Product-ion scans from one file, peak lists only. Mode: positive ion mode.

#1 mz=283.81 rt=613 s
[
149.86;2
150.97;2
152.01;3
153.97;2
163.06;1
165.97;11
167.06;1
168.95;1
169.86;2
183.08;2
192.36;100
193.02;36
193.54;5
194.11;2
218.91;7
238.08;1
238.97;2
240.00;2
242.03;2
248.02;2
252.78;3
264.94;17
266.06;12
267.08;3
273.60;42
274.14;22
274.68;8
275.20;2
]

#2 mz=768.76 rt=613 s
[
407.12;7
451.28;6
454.12;15
455.18;4
468.18;7
469.21;12
537.28;9
551.39;5
554.27;17
567.49;13
568.35;89
569.37;28
622.35;11
623.41;6
649.41;20
650.35;88
651.35;50
652.36;18
667.45;29
668.34;39
669.36;11
732.53;6
733.39;25
734.40;8
749.40;10
750.43;51
751.39;100
752.37;33
]

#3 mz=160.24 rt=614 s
[
55.81;1
59.86;3
69.97;1
82.97;1
83.93;2
94.84;1
98.83;6
99.81;6
100.85;5
111.97;2
112.88;100
113.91;8
114.87;12
115.90;3
116.90;15
117.88;4
130.89;1
131.98;11
140.91;4
141.88;4
142.93;1
147.26;1
151.27;1
]

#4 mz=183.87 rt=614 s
[
85.86;2
96.98;2
98.99;1
108.98;3
111.95;1
122.94;2
124.97;6
136.02;2
137.03;18
137.94;7
139.86;4
143.93;1
147.19;2
153.14;7
153.89;3
154.92;4
155.87;5
160.42;5
161.31;1
162.57;3
164.96;38
165.90;100
167.06;8
171.39;9
173.91;6
174.58;22
175.49;2
]

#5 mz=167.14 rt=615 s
[
118.94;4
119.89;22
122.89;5
123.85;17
137.95;8
147.90;100
148.98;6
]

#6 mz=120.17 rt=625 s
[
57.83;6
58.91;21
59.93;7
71.83;28
72.86;62
73.81;100
92.96;2
98.95;1
101.87;97
102.88;3
107.81;6
108.52;2
]

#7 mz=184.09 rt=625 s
[
84.90;1
85.99;2
88.93;2
96.85;1
98.98;1
108.86;2
124.92;5
135.99;4
136.91;17
137.92;7
139.05;2
139.95;4
140.93;1
146.90;1
152.94;4
153.68;3
154.96;5
155.95;4
157.01;1
160.39;4
162.76;2
164.97;31
165.95;100
166.97;11
171.33;8
174.34;29
175.00;4
175.53;5
]

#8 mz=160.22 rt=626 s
[
59.83;5
69.83;1
74.88;1
82.94;1
83.83;2
94.85;1
98.85;6
99.87;6
100.87;5
111.93;2
112.89;100
113.88;11
114.86;12
115.84;4
116.93;15
117.89;2
131.98;7
140.96;4
141.94;4
143.06;1
147.64;2
151.29;2
]

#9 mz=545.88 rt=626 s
[
201.02;31
227.08;85
301.26;6
303.29;20
319.17;100
344.22;4
345.22;82
361.18;10
385.30;16
386.31;4
399.18;7
401.21;40
413.21;5
414.20;5
425.21;6
426.33;19
427.22;57
428.14;5
429.09;4
448.16;4
486.25;5
500.29;5
501.21;4
502.20;5
526.22;17
527.23;45
528.24;18
529.18;7
]

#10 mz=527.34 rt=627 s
[
215.05;16
225.14;10
231.22;9
264.03;13
295.86;20
296.37;16
298.17;33
330.34;9
348.09;13
367.39;13
395.35;12
396.27;9
397.79;11
413.03;12
427.28;9
482.14;11
483.95;20
484.60;19
490.65;10
491.22;12
492.30;10
500.06;19
508.28;23
509.32;100
510.23;25
511.09;39
517.57;19
525.38;14
]

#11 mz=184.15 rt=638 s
[
96.99;3
104.84;4
108.93;4
123.04;2
124.86;9
135.89;4
136.87;15
137.91;11
139.11;3
140.05;4
142.75;3
146.93;2
147.83;3
153.24;7
154.96;6
156.00;5
156.91;3
160.40;4
162.42;4
163.27;2
164.96;27
165.96;100
166.94;17
167.98;2
171.66;6
174.33;25
175.34;21
176.05;3
]

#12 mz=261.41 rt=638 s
[
80.70;4
83.98;10
119.04;3
128.93;18
130.04;2
132.03;5
135.92;15
146.99;6
147.95;4
154.04;2
171.01;5
180.59;3
197.01;4
200.04;4
200.98;100
202.02;10
202.93;3
213.98;2
214.97;4
216.94;7
219.16;3
225.05;4
233.06;12
242.05;20
243.07;33
244.05;10
251.14;4
252.38;2
]

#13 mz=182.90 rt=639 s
[
135.96;23
136.98;3
164.03;2
164.94;100
165.94;10
173.85;1
174.46;2
]

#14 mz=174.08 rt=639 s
[
73.05;4
84.70;5
114.91;4
122.91;4
126.48;4
130.14;2
135.10;17
138.02;9
142.92;6
144.53;11
145.57;2
147.08;3
149.96;17
152.71;6
156.00;6
158.91;12
160.33;100
161.86;1
164.12;10
164.83;23
165.51;31
168.62;2
]

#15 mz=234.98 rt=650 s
[
69.82;6
109.91;38
110.90;3
117.92;5
121.99;1
137.87;11
162.01;53
162.96;5
165.92;100
167.05;6
174.08;2
189.90;18
191.00;6
207.07;56
208.03;5
216.99;18
218.02;6
]

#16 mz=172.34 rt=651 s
[
84.75;31
99.92;16
111.95;7
113.04;7
124.98;18
125.79;23
126.70;19
127.79;14
129.03;11
129.83;18
130.91;6
135.91;7
138.87;7
144.05;7
144.94;10
151.32;7
152.94;100
153.90;60
154.86;43
155.83;8
158.37;65
158.98;14
160.36;34
161.75;11
163.29;56
164.09;19
166.80;9
167.32;12
]

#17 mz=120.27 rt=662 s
[
57.82;8
58.85;19
59.83;11
71.89;21
72.88;45
73.83;86
90.94;1
92.86;4
93.96;1
98.98;1
101.82;100
102.88;2
103.85;1
107.33;1
107.88;7
116.79;1
]

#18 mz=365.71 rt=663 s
[
155.98;5
184.91;3
202.94;100
203.95;6
245.95;4
250.15;1
251.07;8
274.96;5
276.11;2
304.96;8
305.98;15
319.21;11
320.15;2
321.12;2
322.08;1
335.38;1
346.16;1
347.11;7
348.11;8
]

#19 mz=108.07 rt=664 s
[
60.95;5
78.96;100
80.00;24
88.87;8
92.91;3
93.51;43
96.00;19
96.65;17
98.22;43
100.86;8
104.05;41
]

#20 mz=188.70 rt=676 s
[
59.85;10
83.87;3
85.94;5
111.99;2
116.91;3
123.87;33
125.94;4
128.94;26
129.94;26
141.89;9
142.88;15
143.93;25
145.07;3
145.97;58
146.87;4
152.95;3
158.00;6
158.96;2
159.89;3
160.85;2
167.46;28
168.03;2
169.88;29
170.92;100
172.01;24
176.24;9
177.67;2
178.86;7
]

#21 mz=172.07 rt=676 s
[
84.98;9
85.98;5
97.93;3
98.83;10
99.98;10
109.97;3
110.87;6
112.11;7
112.90;12
115.01;4
124.96;8
125.93;15
126.93;10
127.82;8
128.91;9
130.01;5
130.85;4
140.97;10
142.84;15
143.99;9
152.99;100
154.01;34
155.01;9
155.94;4
157.26;5
158.43;6
161.96;3
162.62;10
]

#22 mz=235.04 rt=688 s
[
69.89;6
109.92;41
110.89;2
117.97;6
121.84;2
137.86;11
162.02;53
163.02;5
165.95;100
166.91;7
174.00;1
189.96;17
190.97;4
207.03;57
208.08;6
216.06;1
217.02;17
217.94;6
]

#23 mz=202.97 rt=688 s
[
83.78;6
99.95;10
104.05;7
112.75;39
114.06;21
117.95;19
141.20;10
142.14;28
142.92;85
157.14;8
157.84;10
160.84;29
162.00;7
167.08;13
172.11;10
173.90;15
175.10;35
184.22;33
185.07;100
186.14;49
191.99;33
]

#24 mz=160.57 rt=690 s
[
118.36;3
128.52;2
138.95;6
139.52;3
142.42;3
145.14;2
148.63;15
150.90;4
151.42;100
152.03;23
152.61;4
157.65;3
160.28;5
]

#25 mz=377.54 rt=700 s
[
196.97;9
229.92;100
231.00;24
239.00;7
245.06;6
245.99;12
248.00;14
248.96;18
257.04;6
260.99;69
261.96;40
263.07;9
277.01;7
286.04;6
286.89;8
317.14;12
327.21;14
332.22;10
333.14;10
334.16;8
341.13;9
349.06;6
358.09;30
359.07;78
360.09;38
361.06;6
367.98;25
368.91;9
]

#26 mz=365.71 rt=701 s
[
155.92;3
184.98;2
202.98;100
203.94;6
245.99;4
251.04;10
275.01;3
275.84;3
305.09;8
306.00;27
319.18;14
320.21;4
321.22;2
322.05;1
347.06;7
348.10;7
356.68;1
]

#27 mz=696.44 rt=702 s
[
254.87;2
409.30;1
479.45;1
496.18;3
512.98;2
522.34;1
548.73;1
579.34;1
595.41;1
596.33;100
597.35;24
598.27;1
634.38;3
677.42;18
678.33;46
679.36;12
]

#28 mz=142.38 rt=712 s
[
73.84;6
74.91;16
95.95;8
96.97;100
97.86;1
100.84;13
122.92;2
123.89;4
124.87;2
130.07;1
134.59;1
]

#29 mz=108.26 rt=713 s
[
52.96;10
60.91;4
66.96;9
78.94;38
79.89;60
80.92;100
81.95;11
82.96;11
86.50;8
89.13;9
90.68;8
92.38;25
93.05;86
96.08;90
96.93;47
98.17;20
98.96;12
101.96;12
103.22;11
104.95;18
105.47;35
]

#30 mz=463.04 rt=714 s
[
235.10;10
301.09;9
333.15;10
334.24;7
347.24;16
348.15;20
349.12;20
365.17;85
366.24;10
367.04;11
373.33;14
380.10;8
388.04;7
390.02;10
402.08;9
403.02;34
407.11;8
418.21;27
419.12;16
420.23;8
434.13;9
444.15;65
445.16;100
446.15;37
447.19;23
452.65;9
453.30;10
454.23;8
]

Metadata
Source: Streptomyces coelicolor
Mass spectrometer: LTQ FT
Preparation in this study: nanoDESI-MS directly from colonies on agar; polar and non-polar extraction solvents; LTQ FT instrument.
Run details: method: nanoDESI-MS polar; time: day 2; treatment: untreated control; material: colony on agar
Dataset: Streptomyces coelicolor vs. bacterial signaling molecules
